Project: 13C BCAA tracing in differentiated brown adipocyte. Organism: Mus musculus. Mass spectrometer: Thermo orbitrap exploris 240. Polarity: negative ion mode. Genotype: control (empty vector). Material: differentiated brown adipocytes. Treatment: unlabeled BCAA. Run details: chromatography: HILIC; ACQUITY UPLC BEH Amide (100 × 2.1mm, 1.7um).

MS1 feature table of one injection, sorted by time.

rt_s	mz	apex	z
257	285.119	9.6e4	-
258	117.056	9.1e5	1
258	267.074	3.2e5	1
258	87.045	9.8e4	-
258	144.067	7.8e4	-
259	169.834	1.0e6	-
259	92.928	9.9e5	-
259	167.837	7.5e5	-
259	182.930	7.5e5	-
259	286.051	7.3e5	1
259	94.925	7.2e5	-
259	134.895	5.3e5	-
259	216.981	5.2e5	-
259	224.068	5.1e5	-
259	170.024	5.0e5	-
259	272.035	4.7e5	-
259	488.092	4.4e5	1
259	213.017	4.4e5	-
259	258.055	4.0e5	-
259	171.832	3.9e5	-
259	129.019	3.5e5	1
259	165.837	3.4e5	-
259	163.840	3.4e5	-
259	184.927	3.1e5	-
259	96.970	2.7e5	-
259	261.075	2.6e5	-
259	322.027	2.3e5	-
259	303.050	2.1e5	-
259	136.892	1.7e5	-
259	294.032	1.6e5	-
259	172.021	1.6e5	-
259	171.889	1.4e5	-
259	194.046	1.4e5	-
259	108.902	1.4e5	-
259	229.048	1.4e5	-
259	150.980	1.3e5	-
259	215.014	1.2e5	-
259	485.092	1.2e5	-
259	208.935	1.2e5	-
259	227.067	1.1e5	-
259	167.835	1.1e5	-
259	173.829	1.0e5	-
259	198.018	1.0e5	-
259	305.056	9.9e4	-
259	169.062	9.5e4	-
259	173.886	9.3e4	-
259	290.045	9.3e4	-
259	228.028	9.2e4	-
259	198.954	9.1e4	-
259	170.833	9.1e4	-
259	332.059	9.1e4	-
259	98.967	8.8e4	-
259	300.067	8.8e4	-
259	335.031	8.7e4	-
259	319.028	8.4e4	-
259	213.052	8.3e4	-
259	185.022	8.3e4	-
259	259.040	8.2e4	-
259	257.044	7.9e4	-
259	215.033	7.8e4	-
261	253.033	2.4e5	-
261	192.959	8.5e4	-
261	190.859	8.4e4	-
262	217.003	6.0e5	1
262	235.182	1.3e5	-
262	201.026	1.1e5	-
262	299.006	7.9e4	-
263	164.021	1.1e5	-
265	277.024	3.0e5	-
266	243.968	4.9e5	-
266	272.020	2.7e5	-
266	114.024	1.7e5	-
267	217.012	6.3e5	-
267	119.035	6.1e5	-
267	787.284	5.3e5	-
267	307.035	5.2e5	-
267	433.144	4.3e5	-
267	432.148	3.4e5	-
267	174.002	3.2e5	-
267	222.012	2.5e5	-
267	787.309	2.1e5	-
267	283.041	1.4e5	-
268	115.021	7.4e5	-
268	155.010	7.4e5	-
268	288.986	4.5e5	-
268	114.020	3.1e5	-
268	247.014	2.6e5	-
268	223.798	2.2e5	-
268	213.021	1.8e5	-
268	291.057	1.5e5	-
268	313.052	1.4e5	-
269	171.028	6.2e5	-
269	202.098	4.5e5	-
269	201.018	2.1e5	-
269	177.957	1.8e5	-
269	270.976	1.6e5	-
269	164.021	1.5e5	-
270	160.062	1.9e5	-
271	141.017	8.6e5	-
271	189.058	4.0e5	-
